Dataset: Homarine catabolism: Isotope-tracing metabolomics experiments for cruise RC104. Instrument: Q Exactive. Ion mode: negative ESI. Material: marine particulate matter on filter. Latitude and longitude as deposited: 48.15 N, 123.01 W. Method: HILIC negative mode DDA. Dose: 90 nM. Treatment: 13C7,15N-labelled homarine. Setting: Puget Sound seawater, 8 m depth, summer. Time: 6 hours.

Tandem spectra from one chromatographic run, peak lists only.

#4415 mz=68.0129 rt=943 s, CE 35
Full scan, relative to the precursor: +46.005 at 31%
mz:68.0130 I:100, mz:50.0024 I:40, mz:65.9973 I:3

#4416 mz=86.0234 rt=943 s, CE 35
mz:86.0235 I:100, mz:79.3768 I:8, mz:64.5019 I:7, mz:52.8657 I:7, mz:72.7903 I:7, mz:67.1765 I:7, mz:59.3366 I:6

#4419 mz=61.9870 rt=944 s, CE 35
mz:61.9872 I:100, mz:61.9952 I:28, mz:60.9919 I:1

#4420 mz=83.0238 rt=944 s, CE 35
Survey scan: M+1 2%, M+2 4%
mz:83.0238 I:100, mz:65.0133 I:2, mz:56.0004 I:1, mz:68.0004 I:1

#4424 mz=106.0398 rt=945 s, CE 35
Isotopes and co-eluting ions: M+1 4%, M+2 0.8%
mz:106.0398 I:100, mz:65.0133 I:13, mz:64.0180 I:12, mz:72.9397 I:1

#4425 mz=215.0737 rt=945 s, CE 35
mz:215.0736 I:100, mz:66.9648 I:22, mz:149.1154 I:13, mz:65.9570 I:11, mz:148.9609 I:8, mz:147.0998 I:7, mz:144.0080 I:6, mz:143.9997 I:5, mz:93.0527 I:4, mz:142.9963 I:3, mz:138.0387 I:3, mz:136.9389 I:2, mz:159.0108 I:2, mz:92.0492 I:2, mz:174.9403 I:2, mz:74.9925 I:2, mz:139.0419 I:2, mz:158.0073 I:1

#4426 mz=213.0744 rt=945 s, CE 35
mz:213.0780 I:100, mz:64.9690 I:20, mz:149.1155 I:12, mz:63.9612 I:10, mz:147.0998 I:7, mz:142.0041 I:4, mz:141.0006 I:3, mz:93.0527 I:3, mz:92.0493 I:3, mz:136.0428 I:3, mz:157.0152 I:2, mz:156.0116 I:2, mz:137.0463 I:2, mz:65.9684 I:2, mz:148.1123 I:1, mz:146.0964 I:1, mz:66.9648 I:1

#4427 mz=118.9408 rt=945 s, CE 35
mz:118.9409 I:100, mz:95.9510 I:31, mz:91.0290 I:2, mz:92.0129 I:1, mz:65.0132 I:1, mz:96.9589 I:1, mz:92.0241 I:1, mz:68.0128 I:1, mz:65.9974 I:1

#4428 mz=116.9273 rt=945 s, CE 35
mz:116.9274 I:100, mz:99.9246 I:18, mz:90.0085 I:7, mz:73.0283 I:6, mz:57.0334 I:1, mz:63.9847 I:1, mz:94.9918 I:1, mz:70.9590 I:1

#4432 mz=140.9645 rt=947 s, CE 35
mz:74.9925 I:100, mz:63.9612 I:10, mz:75.9935 I:2

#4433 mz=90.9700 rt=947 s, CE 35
mz:90.9701 I:100, mz:74.9895 I:13, mz:50.0024 I:7, mz:64.0054 I:1, mz:64.0180 I:1, mz:59.9660 I:1, mz:75.9610 I:1, mz:84.9984 I:1

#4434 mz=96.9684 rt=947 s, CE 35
mz:79.9561 I:100

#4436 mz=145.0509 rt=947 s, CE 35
mz:118.0400 I:100, mz:145.0511 I:38, mz:100.9247 I:15, mz:77.0132 I:9, mz:64.0181 I:5, mz:65.0133 I:5, mz:68.0420 I:4, mz:70.0157 I:4, mz:50.8971 I:4, mz:61.8927 I:4, mz:141.9075 I:4, mz:120.8849 I:4

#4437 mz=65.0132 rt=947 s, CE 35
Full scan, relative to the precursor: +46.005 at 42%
mz:65.0133 I:100, mz:64.0054 I:3, mz:64.9691 I:1

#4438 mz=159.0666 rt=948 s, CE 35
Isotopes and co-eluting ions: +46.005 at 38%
mz:78.9176 I:100, mz:106.0399 I:96, mz:159.0667 I:83, mz:118.9409 I:82, mz:132.0557 I:65, mz:65.0133 I:55, mz:74.9926 I:45, mz:118.0400 I:44, mz:119.0478 I:20, mz:136.9515 I:19, mz:91.0288 I:16, mz:93.0526 I:15, mz:76.9901 I:11, mz:90.0085 I:10, mz:89.0132 I:8, mz:132.0190 I:7, mz:133.0394 I:6, mz:105.0445 I:6

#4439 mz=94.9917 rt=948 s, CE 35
mz:76.9688 I:100, mz:94.9918 I:92

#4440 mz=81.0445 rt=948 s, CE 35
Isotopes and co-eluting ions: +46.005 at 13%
mz:81.0446 I:100, mz:65.0133 I:18, mz:64.0181 I:5

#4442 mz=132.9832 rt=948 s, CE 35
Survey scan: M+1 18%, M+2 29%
mz:132.9833 I:100, mz:74.9925 I:9, mz:93.0001 I:7, mz:91.0290 I:4, mz:106.0398 I:3, mz:65.0133 I:3, mz:74.9896 I:1, mz:115.0025 I:1, mz:105.0446 I:1, mz:92.0323 I:1, mz:71.0127 I:1, mz:64.0181 I:1, mz:92.0241 I:1, mz:67.0290 I:1, mz:82.0398 I:1, mz:115.0206 I:1

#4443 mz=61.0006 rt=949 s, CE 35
mz:60.9919 I:100

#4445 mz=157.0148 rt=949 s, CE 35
mz:157.0152 I:100, mz:90.9701 I:74, mz:93.0527 I:61, mz:130.0400 I:26, mz:92.0494 I:17, mz:74.9926 I:15, mz:65.0133 I:10, mz:115.0290 I:8, mz:133.9841 I:7, mz:78.9721 I:5, mz:96.9589 I:5, mz:79.9800 I:5, mz:89.0133 I:4, mz:91.0288 I:3, mz:116.0244 I:3, mz:134.9810 I:2

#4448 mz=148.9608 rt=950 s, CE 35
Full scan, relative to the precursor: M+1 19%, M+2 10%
mz:148.9609 I:100, mz:74.9926 I:61, mz:106.0397 I:4, mz:94.9918 I:2, mz:75.9934 I:2, mz:65.0132 I:2, mz:129.1278 I:1

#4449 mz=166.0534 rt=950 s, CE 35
mz:166.0535 I:100, mz:79.9561 I:50, mz:124.0505 I:5, mz:80.9639 I:5, mz:97.0394 I:3, mz:122.0316 I:2, mz:150.0083 I:2, mz:65.0133 I:2, mz:81.0446 I:2, mz:82.0398 I:2, mz:139.0504 I:2, mz:151.9239 I:1, mz:63.9450 I:1, mz:109.0397 I:1, mz:101.0013 I:1, mz:88.1149 I:1, mz:123.9316 I:1

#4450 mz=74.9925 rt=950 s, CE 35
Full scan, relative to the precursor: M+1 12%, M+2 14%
mz:74.9925 I:100, mz:59.9661 I:1

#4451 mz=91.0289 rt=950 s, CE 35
mz:91.0289 I:100, mz:74.9895 I:25, mz:50.0024 I:21, mz:64.0180 I:5, mz:59.9661 I:3, mz:65.0133 I:2, mz:75.9609 I:2, mz:72.9343 I:1

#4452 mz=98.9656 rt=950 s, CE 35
mz:81.9519 I:100

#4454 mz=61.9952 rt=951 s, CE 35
mz:61.9871 I:100, mz:61.9951 I:26

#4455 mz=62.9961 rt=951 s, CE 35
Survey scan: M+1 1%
mz:62.9961 I:100, mz:60.9919 I:1

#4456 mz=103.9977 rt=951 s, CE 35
mz:60.0079 I:100, mz:54.0814 I:23, mz:95.8545 I:22, mz:57.0858 I:22, mz:67.0056 I:20, mz:61.9335 I:20, mz:91.9035 I:19

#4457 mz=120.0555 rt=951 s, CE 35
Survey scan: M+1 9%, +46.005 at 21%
mz:120.0555 I:100, mz:94.9917 I:18, mz:79.0289 I:6, mz:65.0133 I:3, mz:93.0081 I:1, mz:105.0322 I:1, mz:56.8888 I:1, mz:107.1410 I:1, mz:64.0596 I:1, mz:87.8762 I:1

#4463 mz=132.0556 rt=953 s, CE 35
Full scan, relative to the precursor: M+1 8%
mz:91.0289 I:100, mz:132.0556 I:90, mz:67.0289 I:65, mz:105.0446 I:32, mz:81.0446 I:20, mz:65.0133 I:16, mz:74.9925 I:10, mz:64.0181 I:6, mz:93.0000 I:4, mz:77.0131 I:4, mz:50.0024 I:4, mz:106.0396 I:3, mz:58.0287 I:3, mz:90.0338 I:3, mz:87.1054 I:2

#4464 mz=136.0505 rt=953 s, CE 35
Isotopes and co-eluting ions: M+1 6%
mz:136.0508 I:100, mz:96.0316 I:46, mz:118.0398 I:43, mz:106.0399 I:35, mz:95.0238 I:35, mz:109.0396 I:31, mz:67.0288 I:26, mz:63.9612 I:26, mz:57.0750 I:15, mz:69.8934 I:14, mz:96.0350 I:13, mz:80.0089 I:13

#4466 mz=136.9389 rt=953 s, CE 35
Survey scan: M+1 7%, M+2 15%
mz:136.9391 I:100, mz:79.9562 I:1

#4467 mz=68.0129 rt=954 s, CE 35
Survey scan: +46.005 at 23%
mz:68.0129 I:100, mz:50.0024 I:34, mz:65.9973 I:3

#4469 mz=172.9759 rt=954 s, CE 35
mz:154.9588 I:100, mz:132.9832 I:85, mz:172.9760 I:80, mz:74.9926 I:45, mz:132.0556 I:21, mz:146.0351 I:17, mz:90.9701 I:14, mz:119.0240 I:11, mz:65.0133 I:11, mz:91.0289 I:10, mz:146.0713 I:8, mz:106.0398 I:7, mz:105.0446 I:7, mz:130.0401 I:6, mz:67.0289 I:6, mz:81.0446 I:4, mz:65.9973 I:3, mz:131.0353 I:3

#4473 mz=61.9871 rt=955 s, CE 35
mz:61.9872 I:100, mz:61.9952 I:29, mz:60.9920 I:1

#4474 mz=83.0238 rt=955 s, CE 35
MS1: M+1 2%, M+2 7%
mz:83.0239 I:100, mz:65.0134 I:1, mz:65.9974 I:1

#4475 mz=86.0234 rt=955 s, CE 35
mz:86.0235 I:100, mz:75.8963 I:8, mz:56.0774 I:7, mz:75.9529 I:7, mz:59.9441 I:6

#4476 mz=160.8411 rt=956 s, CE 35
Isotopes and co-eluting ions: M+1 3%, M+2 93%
mz:80.9156 I:100, mz:160.8412 I:73, mz:134.0349 I:29, mz:120.9709 I:16, mz:119.0602 I:11, mz:94.9630 I:10, mz:65.0132 I:9, mz:120.9368 I:8, mz:76.9901 I:8, mz:106.0398 I:7, mz:91.0289 I:6, mz:121.0269 I:6, mz:120.0557 I:5, mz:103.9190 I:5, mz:133.0509 I:5, mz:143.0343 I:4, mz:134.0431 I:4, mz:134.0715 I:4

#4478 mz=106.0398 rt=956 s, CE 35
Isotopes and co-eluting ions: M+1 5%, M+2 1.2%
mz:106.0399 I:100, mz:65.0133 I:17, mz:64.0180 I:11, mz:79.0288 I:1

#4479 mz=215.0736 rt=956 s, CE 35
mz:215.0736 I:100, mz:66.9648 I:21, mz:149.1156 I:13, mz:65.9570 I:12, mz:148.9608 I:8, mz:147.0998 I:8, mz:143.9997 I:5, mz:144.0081 I:5, mz:93.0527 I:4, mz:142.9963 I:4, mz:138.0385 I:3, mz:92.0494 I:3, mz:159.0106 I:2, mz:136.9389 I:2, mz:139.0418 I:2, mz:174.9401 I:2, mz:158.0074 I:2, mz:132.9830 I:1

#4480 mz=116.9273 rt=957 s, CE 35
mz:116.9274 I:100, mz:99.9246 I:20, mz:90.0085 I:6, mz:73.0283 I:5, mz:75.9532 I:1

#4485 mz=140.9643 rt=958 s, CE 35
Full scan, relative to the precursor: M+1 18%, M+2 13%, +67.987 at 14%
mz:74.9925 I:100, mz:63.9611 I:7, mz:75.9934 I:2, mz:93.0332 I:2

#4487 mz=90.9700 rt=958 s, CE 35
mz:90.9701 I:100, mz:74.9895 I:10, mz:50.0024 I:6, mz:59.9661 I:2, mz:64.0181 I:1, mz:65.0133 I:1, mz:75.9834 I:1, mz:76.0404 I:1, mz:59.0127 I:1

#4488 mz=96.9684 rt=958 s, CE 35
mz:79.9561 I:100

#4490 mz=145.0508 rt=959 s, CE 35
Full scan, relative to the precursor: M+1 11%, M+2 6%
mz:118.0400 I:100, mz:145.0509 I:48, mz:100.9248 I:15, mz:77.0133 I:6, mz:64.0180 I:5, mz:65.0133 I:5, mz:87.0695 I:3, mz:70.0042 I:3, mz:112.9841 I:3, mz:70.8787 I:3, mz:69.9320 I:3, mz:75.0527 I:3, mz:58.9471 I:3

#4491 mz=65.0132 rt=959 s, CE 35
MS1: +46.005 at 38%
mz:65.0133 I:100, mz:64.0054 I:2, mz:64.9691 I:1

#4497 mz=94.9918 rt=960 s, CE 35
mz:94.9917 I:100, mz:76.9688 I:88, mz:58.9707 I:2

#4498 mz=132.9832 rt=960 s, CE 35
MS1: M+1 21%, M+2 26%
mz:132.9832 I:100, mz:74.9925 I:9, mz:93.0001 I:6, mz:106.0398 I:3, mz:91.0289 I:3, mz:65.0132 I:2, mz:92.0321 I:1, mz:67.0290 I:1, mz:82.0398 I:1, mz:106.0482 I:1, mz:64.0180 I:1, mz:115.0025 I:1

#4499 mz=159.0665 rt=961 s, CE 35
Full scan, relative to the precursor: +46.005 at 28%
mz:78.9176 I:100, mz:118.9409 I:84, mz:106.0399 I:81, mz:159.0667 I:69, mz:132.0556 I:56, mz:65.0133 I:49, mz:74.9926 I:48, mz:118.0398 I:26, mz:136.9517 I:21, mz:119.0475 I:16, mz:76.9901 I:14, mz:93.0527 I:13, mz:91.0289 I:12, mz:132.9834 I:8, mz:90.0086 I:8, mz:133.0397 I:7, mz:135.9818 I:6, mz:151.0380 I:6

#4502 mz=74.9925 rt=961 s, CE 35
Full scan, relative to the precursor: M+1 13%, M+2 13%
mz:74.9925 I:100, mz:59.9661 I:1

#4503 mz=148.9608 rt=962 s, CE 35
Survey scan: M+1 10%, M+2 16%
mz:148.9609 I:100, mz:74.9926 I:55, mz:106.0398 I:5, mz:65.9972 I:2, mz:65.0132 I:1, mz:90.9699 I:1

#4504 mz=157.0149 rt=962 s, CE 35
mz:157.0152 I:100, mz:90.9701 I:80, mz:93.0526 I:66, mz:130.0399 I:24, mz:92.0493 I:18, mz:74.9925 I:17, mz:115.0289 I:10, mz:65.0132 I:9, mz:133.9839 I:8, mz:79.9799 I:6, mz:78.9721 I:6, mz:91.0289 I:4, mz:89.0132 I:4, mz:134.9810 I:2, mz:116.0246 I:2

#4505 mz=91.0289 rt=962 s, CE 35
mz:91.0289 I:100, mz:74.9895 I:33, mz:50.0024 I:24, mz:59.9661 I:4, mz:64.0181 I:4, mz:75.9611 I:2

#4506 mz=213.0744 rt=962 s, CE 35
mz:213.0780 I:100, mz:64.9690 I:21, mz:149.1155 I:12, mz:63.9612 I:10, mz:147.0998 I:8, mz:142.0040 I:5, mz:141.0006 I:4, mz:93.0527 I:3, mz:92.0494 I:3, mz:136.0428 I:3, mz:157.0152 I:2, mz:148.1123 I:2, mz:137.0465 I:2, mz:65.9684 I:2, mz:156.0116 I:1, mz:146.0964 I:1, mz:66.9648 I:1, mz:94.0367 I:1

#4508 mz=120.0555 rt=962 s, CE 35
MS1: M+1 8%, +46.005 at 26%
mz:120.0555 I:100, mz:94.9918 I:21, mz:79.0289 I:5, mz:65.0132 I:4, mz:61.9871 I:2, mz:69.9735 I:2, mz:67.0886 I:1, mz:93.0447 I:1, mz:105.0319 I:1, mz:73.0750 I:1, mz:50.0557 I:1

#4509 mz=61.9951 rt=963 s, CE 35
mz:61.9871 I:100, mz:61.9952 I:28, mz:60.9919 I:1

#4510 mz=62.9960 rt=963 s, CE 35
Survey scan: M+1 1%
mz:62.9961 I:100

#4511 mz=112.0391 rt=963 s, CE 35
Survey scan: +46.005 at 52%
mz:112.0391 I:100, mz:76.0105 I:32

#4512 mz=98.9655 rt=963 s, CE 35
mz:81.9519 I:100

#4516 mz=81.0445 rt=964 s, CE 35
mz:81.0446 I:100, mz:65.0133 I:17, mz:64.0181 I:5

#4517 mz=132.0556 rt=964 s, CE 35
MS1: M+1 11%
mz:91.0289 I:100, mz:132.0556 I:84, mz:67.0289 I:62, mz:105.0446 I:26, mz:81.0445 I:20, mz:65.0133 I:14, mz:74.9926 I:12, mz:50.0023 I:5, mz:92.9999 I:4, mz:58.0286 I:3, mz:90.0337 I:3, mz:75.9987 I:3, mz:125.0136 I:2, mz:88.0391 I:2

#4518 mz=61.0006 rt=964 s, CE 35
mz:60.9918 I:100

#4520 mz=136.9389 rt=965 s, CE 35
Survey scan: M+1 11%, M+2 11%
mz:136.9390 I:100, mz:136.8620 I:1, mz:136.8908 I:1, mz:137.0348 I:1, mz:136.9785 I:1

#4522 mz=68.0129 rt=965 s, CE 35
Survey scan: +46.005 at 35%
mz:68.0129 I:100, mz:50.0024 I:40, mz:65.9974 I:3

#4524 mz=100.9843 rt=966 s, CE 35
mz:74.9926 I:100, mz:58.0286 I:72, mz:56.9946 I:43, mz:60.9919 I:25, mz:60.9739 I:20, mz:96.0448 I:16

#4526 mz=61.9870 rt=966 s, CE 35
mz:61.9871 I:100, mz:61.9951 I:29, mz:60.9919 I:1

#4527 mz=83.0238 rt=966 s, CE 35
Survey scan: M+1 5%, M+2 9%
mz:83.0238 I:100, mz:65.0133 I:1, mz:68.0004 I:1

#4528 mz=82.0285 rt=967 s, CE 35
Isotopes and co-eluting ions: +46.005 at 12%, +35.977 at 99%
mz:82.0286 I:100, mz:65.9973 I:9, mz:66.0086 I:7, mz:64.0180 I:6, mz:55.0177 I:1

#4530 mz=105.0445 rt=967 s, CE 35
mz:105.0446 I:100, mz:64.0180 I:27, mz:65.0132 I:5, mz:78.0337 I:1, mz:61.9146 I:1, mz:59.0873 I:1

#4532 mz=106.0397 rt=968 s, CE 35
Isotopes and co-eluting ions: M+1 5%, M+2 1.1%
mz:106.0398 I:100, mz:65.0133 I:16, mz:64.0180 I:10, mz:79.0290 I:1, mz:102.9216 I:1, mz:76.9896 I:1

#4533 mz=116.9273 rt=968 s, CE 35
mz:116.9274 I:100, mz:99.9246 I:20, mz:90.0085 I:6, mz:73.0282 I:4, mz:94.9916 I:1

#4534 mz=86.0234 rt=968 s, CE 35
mz:86.0235 I:100, mz:65.6711 I:8, mz:79.2664 I:7, mz:69.5111 I:7, mz:75.8254 I:7, mz:69.5015 I:7, mz:72.5246 I:7, mz:66.6850 I:7, mz:75.8217 I:7, mz:68.0272 I:6

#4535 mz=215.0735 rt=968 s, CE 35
mz:215.0736 I:100, mz:66.9648 I:24, mz:149.1156 I:13, mz:65.9570 I:12, mz:148.9608 I:10, mz:147.0999 I:9, mz:143.9997 I:6, mz:144.0081 I:5, mz:93.0528 I:4, mz:142.9962 I:3, mz:174.9403 I:3, mz:138.0383 I:3, mz:92.0492 I:3, mz:192.9508 I:2, mz:136.9390 I:2, mz:132.9832 I:2, mz:74.9925 I:2, mz:139.0419 I:2

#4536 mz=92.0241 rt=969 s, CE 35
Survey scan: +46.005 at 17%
mz:65.0133 I:100, mz:92.0241 I:67, mz:50.0023 I:6, mz:51.0057 I:3
